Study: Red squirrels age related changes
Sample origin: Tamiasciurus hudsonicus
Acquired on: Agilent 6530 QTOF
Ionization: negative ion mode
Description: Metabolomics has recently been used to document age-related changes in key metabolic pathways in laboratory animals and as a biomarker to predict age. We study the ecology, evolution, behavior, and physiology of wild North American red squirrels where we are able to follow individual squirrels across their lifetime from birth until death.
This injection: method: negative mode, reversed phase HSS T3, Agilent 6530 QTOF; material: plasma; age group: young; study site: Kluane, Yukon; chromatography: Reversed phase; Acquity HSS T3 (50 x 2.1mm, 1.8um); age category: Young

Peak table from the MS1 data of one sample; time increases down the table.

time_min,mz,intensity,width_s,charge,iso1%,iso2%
21.92,759.405,2.1e3,3,-,-,-
21.92,475.133,1.8e3,4,-,-,-
21.92,517.116,1.7e3,4,-,-,-
21.92,346.203,1.6e3,4,-,-,-
21.92,790.559,8.6e3,5,1,42,16
21.92,450.262,6.6e3,4,1,32,-
21.92,938.504,2.1e3,4,1,55,-
21.92,928.479,1.8e3,4,1,53,46
21.92,850.569,1.6e3,2,-,-,-
21.93,271.227,7.4e3,4,1,21,-
21.93,610.247,3.2e3,6,1,50,-
21.93,624.264,2.4e3,5,1,46,-
21.93,842.554,2.1e3,2,1,63,-
21.94,606.303,7.6e3,6,1,29,-
21.94,369.216,4.8e3,5,-,-,-
21.94,285.243,4.7e3,4,1,18,-
21.94,293.213,3.2e3,3,1,17,-
21.94,405.263,2.3e3,5,1,28,-
21.94,305.246,1.9e3,5,-,-,-
21.95,309.174,3.6e3,6,1,20,-
21.95,474.336,2.5e3,4,-,-,-
21.95,596.277,2.3e3,6,-,-,-
21.95,371.226,2.2e3,3,-,-,-
21.95,674.292,2.1e3,6,-,-,-
21.95,727.546,1.6e3,3,-,-,-
21.96,465.280,6.8e3,3,1,28,-
21.96,401.252,4.9e3,4,1,30,-
21.96,385.294,2.8e3,2,-,-,-
21.96,467.286,2.6e3,2,-,-,-
21.96,922.618,2.4e3,3,1,58,-
21.96,339.250,2.3e3,2,-,-,-
21.96,347.226,2.1e3,3,-,-,-
21.96,619.293,1.9e3,7,1,43,-
21.97,433.295,9.1e3,5,1,29,-
21.97,497.290,4.7e3,4,-,-,-
21.97,479.333,3.3e3,4,1,39,-
21.97,269.211,4.5e3,4,1,23,-
21.98,948.632,3.2e3,2,-,-,-
21.98,896.533,2.9e3,3,-,-,-
21.98,690.276,2.1e3,3,-,-,-
21.98,762.275,1.7e3,3,-,-,-
21.98,768.294,1.7e3,2,-,-,-
21.98,541.328,1.7e3,7,-,-,-
21.99,622.291,7.1e3,4,1,34,-
21.99,700.306,6.0e3,4,1,32,-
21.99,694.288,3.1e3,4,1,45,-
21.99,817.573,2.9e3,3,-,-,-
21.99,960.633,1.8e3,2,1,61,-
21.99,712.263,1.7e3,4,-,-,-
21.99,134.864,1.7e3,3,-,-,-
21.99,509.293,1.7e3,3,-,-,-
22.00,249.150,1.2e4,3,1,19,-
22.00,636.262,9.9e3,4,1,38,-
22.00,362.140,3.0e3,3,1,25,-
22.00,447.310,2.2e3,4,-,-,-
22.00,283.229,2.1e3,5,-,-,-
22.01,650.278,1.1e4,4,1,39,13
22.01,504.310,8.7e3,4,1,33,10
22.01,462.379,3.8e3,3,-,-,-
22.02,570.364,3.1e3,3,-,-,-
22.02,179.056,2.5e3,12,-,-,-
22.02,836.543,3.5e3,4,1,53,23
22.02,899.592,2.5e3,3,1,55,-
22.02,279.230,2.1e3,4,-,-,-
22.02,257.212,2.0e3,3,-,-,-
22.02,385.215,1.7e3,7,-,-,-
22.03,383.224,1.1e4,3,1,28,-
22.03,317.213,9.1e3,4,1,23,-
22.03,391.288,7.4e3,11,1,33,-
22.03,129.936,2.9e3,8,-,-,-
22.04,544.266,1.2e4,3,1,27,7
22.04,957.596,9.7e3,3,1,55,17
22.04,953.568,5.4e3,3,1,52,-
22.04,325.238,5.3e3,3,1,26,-
22.04,337.238,4.4e3,4,1,25,-
22.04,173.926,3.7e3,7,-,-,-
22.04,576.204,3.6e3,4,1,35,-
22.04,674.276,3.0e3,4,1,47,-
22.04,479.296,2.7e3,2,-,-,-
22.04,314.119,2.5e3,3,-,-,-
22.04,466.296,1.8e3,5,-,-,-
22.04,857.542,1.8e3,5,1,54,30
22.05,144.923,1.0e4,6,1,14,-
22.05,656.319,8.3e3,4,1,40,13
22.05,594.306,5.8e3,4,1,30,-
22.05,861.551,3.7e3,22,1,54,-
22.05,602.302,3.3e3,3,-,-,-
22.05,660.260,2.5e3,4,1,57,-
22.05,598.246,2.0e3,4,-,-,-
22.05,539.326,1.7e3,4,-,-,-
22.06,450.335,9.7e3,3,1,33,38
22.06,361.238,5.8e3,6,-,-,-
22.06,438.263,5.4e3,3,-,-,-
22.06,415.216,4.7e3,3,1,27,-
22.06,977.565,4.3e3,3,-,-,-
22.06,981.595,4.3e3,3,-,-,-
22.06,498.319,3.8e3,3,1,41,-
22.06,638.329,3.3e3,3,1,42,-
22.06,373.093,3.1e3,3,-,-,-
22.06,163.897,2.3e3,5,-,-,-
22.06,534.237,2.1e3,4,-,-,-
22.06,119.908,2.0e3,5,-,-,-
22.06,724.304,1.8e3,4,1,48,-
22.06,646.293,1.7e3,4,1,41,68
22.06,343.280,1.7e3,3,-,-,-
22.07,347.259,7.4e3,3,1,21,-
22.07,568.269,7.0e3,3,1,37,-
22.07,583.327,4.0e3,3,-,-,-
22.07,600.205,2.9e3,3,1,44,-
22.07,307.157,2.0e3,4,-,-,-
22.07,552.331,6.5e3,3,1,34,-
22.07,134.893,3.8e3,5,-,-,-
22.07,389.254,2.7e3,5,1,27,-
22.08,407.289,7.0e3,4,1,30,-
22.08,279.164,6.4e3,5,1,15,-
22.08,378.269,4.2e3,7,-,-,-
22.08,367.243,3.5e3,3,-,-,-
22.08,309.173,3.2e3,5,-,-,-
22.09,311.170,6.9e3,5,1,20,-
22.09,271.227,4.1e3,2,-,-,-
22.09,885.550,3.9e3,21,-,-,-
22.09,174.955,3.7e3,5,-,-,-
22.09,856.570,2.7e3,3,-,-,-
22.09,575.359,2.1e3,3,-,-,-
22.09,397.290,1.7e3,2,-,-,-
22.10,435.311,7.7e3,3,1,32,-
22.10,357.264,7.4e3,3,-,-,-
22.10,854.550,2.7e3,2,-,-,-
22.11,486.344,1.1e4,4,1,28,-
22.11,650.276,9.8e3,4,1,40,15
22.11,816.573,4.1e3,3,1,50,-
22.11,637.264,4.1e3,3,-,-,-
22.11,225.186,3.8e3,3,-,-,-
22.11,365.233,3.6e3,3,-,-,-
22.11,269.213,3.5e3,3,1,19,-
22.11,363.250,2.2e3,5,-,-,-
22.11,379.264,1.9e3,9,-,-,-
22.11,840.506,1.9e3,5,-,-,-
22.11,701.309,1.9e3,3,-,-,-
22.11,920.623,1.7e3,2,-,-,-
22.12,621.365,3.3e3,4,-,-,-
22.12,423.274,2.2e3,2,1,29,-
22.12,667.411,2.0e3,2,-,-,-
22.12,504.310,1.1e4,6,1,32,-
22.12,367.246,9.5e3,3,1,19,-
22.12,213.186,6.0e3,3,-,-,-
22.12,669.421,5.0e3,2,-,-,-
22.12,671.420,2.7e3,2,-,-,-
22.12,227.201,2.6e3,3,-,-,-
22.12,699.431,1.7e3,2,-,-,-
22.13,701.447,5.1e3,2,1,37,-
22.13,621.505,3.6e3,2,1,59,-
22.13,399.189,2.7e3,4,-,-,-
22.13,382.184,2.0e3,4,-,-,-
22.14,386.197,3.0e3,4,1,26,-
22.15,842.592,7.7e3,4,1,52,15
22.16,578.305,9.4e3,4,1,32,-
22.16,405.265,2.4e3,2,-,-,-
22.17,479.296,6.9e3,3,-,-,-
22.17,279.231,2.2e3,4,-,-,-
22.17,591.340,1.8e3,6,-,-,-
22.17,576.203,7.0e3,3,1,36,-
22.17,249.185,3.4e3,4,1,23,-
22.17,600.204,3.3e3,3,1,49,-
22.18,295.227,5.2e3,4,1,19,-
22.18,431.312,3.7e3,3,-,-,-
22.18,441.320,3.4e3,2,1,32,-
22.18,469.319,3.3e3,3,-,-,-
22.18,490.296,3.3e3,4,-,-,-
22.19,794.592,1.0e4,4,1,55,14
22.19,480.313,5.3e3,5,-,-,-
22.19,577.374,2.9e3,4,-,-,-
22.19,514.298,1.8e3,5,1,52,-
22.20,225.185,6.3e3,3,1,18,-
22.20,626.278,4.8e3,4,1,45,-
22.20,333.220,3.4e3,7,-,-,-
22.20,351.254,2.9e3,4,1,34,-
22.20,460.286,2.6e3,3,-,-,-
22.21,546.320,9.6e3,3,1,34,10
22.21,947.613,3.5e3,3,1,55,-
22.21,366.265,2.6e3,4,-,-,-
22.21,311.254,2.4e3,4,-,-,-
22.22,570.321,4.5e3,3,-,-,-
22.22,349.238,3.4e3,4,1,28,-
22.22,397.289,2.5e3,4,1,29,-
22.22,520.268,2.0e3,3,-,-,-
22.22,459.310,1.8e3,3,-,-,-
22.22,632.320,1.0e4,6,1,32,-
22.22,257.212,8.7e3,3,-,-,-
22.22,367.247,7.9e3,6,1,27,-
22.22,464.284,4.5e3,3,-,-,-
22.22,375.254,4.0e3,4,1,32,-
22.22,342.114,3.7e3,3,-,-,-
22.22,656.320,2.4e3,6,1,61,-
22.22,259.193,2.2e3,3,-,-,-
22.22,313.110,2.2e3,3,-,-,-
22.23,281.173,5.3e3,3,-,-,-
22.23,595.384,3.7e3,6,1,43,-
22.23,279.163,3.3e3,7,1,23,-
22.23,862.556,2.7e3,8,1,48,-
22.23,309.175,2.4e3,6,-,-,-
22.23,622.296,2.4e3,4,-,-,-
22.23,275.169,2.0e3,4,-,-,-
22.23,384.290,1.8e3,2,-,-,-
22.23,332.085,1.7e3,3,-,-,-
22.23,361.119,1.7e3,3,-,-,-
22.24,580.317,1.1e4,4,1,37,38
22.24,658.336,4.7e3,3,1,37,-
22.24,700.308,2.1e3,5,-,-,-
22.24,128.949,1.9e3,5,-,-,-
22.24,488.299,1.9e3,4,-,-,-
22.24,662.278,1.7e3,3,1,45,-
22.24,136.890,1.6e3,4,-,-,-
22.25,882.588,9.2e3,3,1,50,27
22.25,908.602,4.9e3,3,1,63,-
22.25,134.892,3.2e3,4,-,-,-
22.25,906.589,2.1e3,3,1,66,-
22.26,116.928,1.2e4,6,-,-,-
22.26,502.294,1.2e4,4,1,33,-
22.26,385.237,1.1e4,3,-,-,-
22.26,144.923,7.4e3,5,1,16,-
22.26,885.553,4.8e3,7,1,69,25
22.26,381.261,4.4e3,4,-,-,-
22.26,433.296,3.4e3,5,-,-,-
22.26,174.956,2.8e3,4,-,-,-
22.26,379.270,2.4e3,5,-,-,-
22.26,411.310,2.1e3,2,1,28,-
22.26,749.493,2.0e3,2,1,45,-
22.26,904.572,1.7e3,3,1,53,-
22.27,861.554,5.0e3,6,-,-,-
22.27,391.099,3.6e3,3,1,37,-
22.27,957.970,1.6e3,12,-,-,-
22.27,577.375,1.1e4,3,-,-,-
22.27,614.347,9.9e3,3,1,39,8
22.27,612.265,7.9e3,2,-,-,-
22.27,834.586,7.6e3,2,-,-,-
22.27,676.303,4.4e3,6,-,-,-
22.27,361.237,3.5e3,7,1,22,-
22.27,880.569,2.5e3,3,-,-,-
22.27,670.289,2.0e3,4,-,-,-
22.28,487.293,1.1e4,6,1,32,-
22.28,626.277,9.1e3,7,1,42,14
22.28,461.327,5.5e3,4,1,37,-
22.28,511.296,2.9e3,7,-,-,-
22.28,629.516,1.6e3,4,1,47,-
22.29,409.278,4.2e3,3,1,34,-
22.29,792.576,3.8e3,3,1,61,-
22.29,441.178,2.5e3,2,-,-,-
22.29,693.426,2.4e3,3,-,-,-
22.29,446.177,1.7e3,3,-,-,-
22.31,343.082,9.5e3,4,1,18,-
22.32,953.585,2.3e3,2,1,73,-
22.32,336.253,1.7e3,3,-,-,-
22.32,271.228,8.6e3,3,1,18,-
22.32,371.281,4.6e3,4,1,22,-
22.32,701.342,3.1e3,2,-,-,-
22.32,683.385,2.8e3,2,1,42,-
22.32,380.280,2.0e3,4,-,-,-
22.33,645.492,9.0e3,4,1,46,-
22.33,631.477,9.0e3,3,1,45,20
22.33,820.557,3.8e3,4,1,55,-
22.33,389.271,2.7e3,7,1,30,-
22.34,367.192,8.3e3,4,1,25,-
22.34,275.199,4.4e3,5,-,-,-
22.34,295.228,4.1e3,3,-,-,-
22.34,328.257,3.8e3,4,1,23,-
22.34,466.297,1.9e3,5,-,-,-
22.34,822.581,1.8e3,3,-,-,-
22.35,431.314,1.2e4,3,1,32,-
22.35,844.552,3.6e3,3,1,56,-
22.35,520.270,2.2e3,3,-,-,-
22.35,512.343,1.9e3,4,-,-,-
22.35,908.602,1.9e3,4,1,49,41
22.35,428.130,1.7e3,5,-,-,-
22.36,997.627,1.0e4,3,1,59,-
22.36,546.285,3.4e3,3,-,-,-
22.36,342.267,3.2e3,4,-,-,-
22.36,806.502,3.1e3,5,1,53,-
22.36,522.321,1.7e3,4,-,-,-
22.37,460.285,5.5e3,3,-,-,-
22.37,331.229,4.9e3,3,1,27,-
22.37,319.191,3.9e3,2,-,-,-
22.37,570.289,3.1e3,3,1,37,-
22.37,662.277,2.3e3,4,1,36,-
22.37,800.512,2.0e3,4,1,47,-
22.37,313.272,2.0e3,5,-,-,-
22.37,648.314,1.9e3,3,-,-,-
22.37,658.334,8.8e3,3,1,36,12
22.37,676.301,5.0e3,4,1,40,-
22.37,578.348,4.5e3,3,-,-,-
22.37,259.147,2.9e3,3,-,-,-
22.37,380.133,2.6e3,3,-,-,-
22.37,179.056,2.6e3,5,-,-,-
22.37,129.936,2.1e3,5,-,-,-
22.37,461.306,2.1e3,4,-,-,-
22.37,477.304,1.7e3,4,-,-,-
22.38,564.331,1.1e4,4,1,32,-
22.38,409.306,1.1e4,3,1,27,13
22.38,604.319,1.1e4,3,1,40,43
22.38,325.274,7.8e3,4,1,24,-
22.38,682.333,5.1e3,2,-,-,-
22.38,598.293,3.0e3,4,-,-,-
22.38,173.927,2.5e3,4,-,-,-
22.38,322.178,2.3e3,7,-,-,-
22.38,588.330,2.0e3,4,-,-,-
22.38,385.296,2.0e3,5,-,-,-
22.38,174.955,1.9e3,4,-,-,-
22.38,323.176,1.7e3,6,-,-,-
22.38,477.294,1.7e3,5,-,-,-
22.39,116.928,9.6e3,5,1,13,-
22.39,550.351,8.2e3,2,1,36,-
22.39,144.923,7.6e3,5,-,-,-
22.39,441.279,7.5e3,2,1,28,43
22.39,407.280,5.7e3,4,1,31,-
22.39,365.269,5.1e3,6,1,23,-
22.39,341.269,4.7e3,3,-,-,-
22.39,381.260,4.2e3,3,1,30,46
22.39,373.166,2.7e3,4,-,-,-
22.39,393.283,2.3e3,5,-,-,-
22.39,241.217,2.0e3,4,-,-,-
22.40,239.201,5.6e3,4,1,14,-
22.40,624.305,4.0e3,2,1,33,-
22.40,702.320,3.9e3,2,-,-,-
22.40,544.318,2.6e3,3,-,-,-
22.41,652.293,8.6e3,7,1,40,13
22.41,826.528,3.4e3,7,1,53,-
22.42,506.326,9.1e3,6,-,-,-
22.44,425.327,1.1e4,4,1,28,-
22.44,281.248,2.0e3,5,1,22,-
22.45,385.239,1.2e4,4,1,26,-
22.45,888.595,6.4e3,3,1,51,22
22.45,578.219,5.0e3,4,1,41,21
22.45,904.626,1.9e3,2,-,-,-
22.46,957.595,1.2e4,3,1,51,17
22.46,395.186,3.5e3,5,1,35,-
22.46,507.331,3.0e3,6,-,-,-
22.46,906.587,2.8e3,3,1,61,-
22.47,546.284,1.2e4,3,-,-,-
22.47,492.311,3.2e3,3,-,-,-
22.47,312.250,2.1e3,3,-,-,-
22.47,297.243,1.1e4,3,1,19,-
22.47,592.361,9.6e3,3,1,36,-
22.47,548.335,6.5e3,3,1,30,14
22.47,638.278,5.2e3,8,1,41,-
22.47,792.576,4.9e3,3,1,48,-
22.47,354.150,4.2e3,4,1,29,-
22.47,251.202,2.9e3,3,-,-,-
22.47,603.503,2.7e3,4,-,-,-
22.47,696.308,1.9e3,5,-,-,-
22.48,339.217,7.2e3,3,-,-,-
22.48,702.321,5.3e3,3,1,35,-
22.48,504.309,4.3e3,3,-,-,-
22.48,624.308,4.3e3,3,-,-,-
22.48,832.518,3.7e3,5,1,47,29
22.48,639.279,2.5e3,5,-,-,-
22.49,748.550,1.2e4,3,1,49,-
22.49,116.928,9.2e3,14,-,-,-
22.49,564.331,4.8e3,9,-,-,-
22.49,346.102,4.4e3,3,-,-,-
22.49,816.539,3.4e3,3,1,48,-
22.49,457.284,3.0e3,11,1,28,-
22.49,344.280,2.7e3,3,1,37,-
22.49,514.308,2.4e3,3,1,38,-
22.49,530.305,2.3e3,8,-,-,-
22.50,327.127,1.1e4,3,-,-,-
22.50,273.208,9.9e3,3,1,15,-
22.50,582.358,9.2e3,3,1,46,-
22.50,573.492,8.7e3,3,1,38,14
22.50,477.392,8.5e3,2,-,-,-
22.50,559.477,7.7e3,4,1,37,-
22.50,885.551,5.1e3,14,1,64,-
22.50,368.276,4.6e3,3,-,-,-
22.50,400.158,4.4e3,4,-,-,-
22.50,739.539,4.0e3,2,1,65,63
22.50,379.273,3.9e3,13,-,-,-
22.50,606.334,3.7e3,3,-,-,-
22.50,375.134,3.6e3,3,1,26,50
22.50,363.174,2.8e3,3,-,-,-
22.50,596.338,2.7e3,3,-,-,-
22.50,414.138,2.6e3,3,-,-,-
22.50,179.056,2.5e3,13,-,-,-
22.50,455.410,2.5e3,2,-,-,-
22.50,285.160,2.4e3,3,-,-,-
22.50,967.004,1.9e3,287,-,-,-
22.50,607.350,1.9e3,3,-,-,-
22.50,560.333,1.7e3,4,-,-,-
22.51,736.550,1.0e4,3,1,42,-
22.51,987.643,4.6e3,4,1,60,23
22.51,400.202,2.9e3,2,-,-,-
22.51,804.539,2.5e3,3,1,56,-
22.51,355.285,2.0e3,4,-,-,-
22.51,407.271,1.8e3,3,-,-,-
22.52,581.479,1.0e4,2,-,-,-
22.52,528.312,7.9e3,3,-,-,-
22.52,439.341,3.3e3,4,1,30,-
22.52,945.632,3.2e3,3,1,65,-
22.52,423.280,2.5e3,2,-,-,-
22.52,614.308,1.8e3,3,-,-,-
22.52,363.253,8.9e3,3,1,20,-
22.52,640.294,7.5e3,3,1,37,-
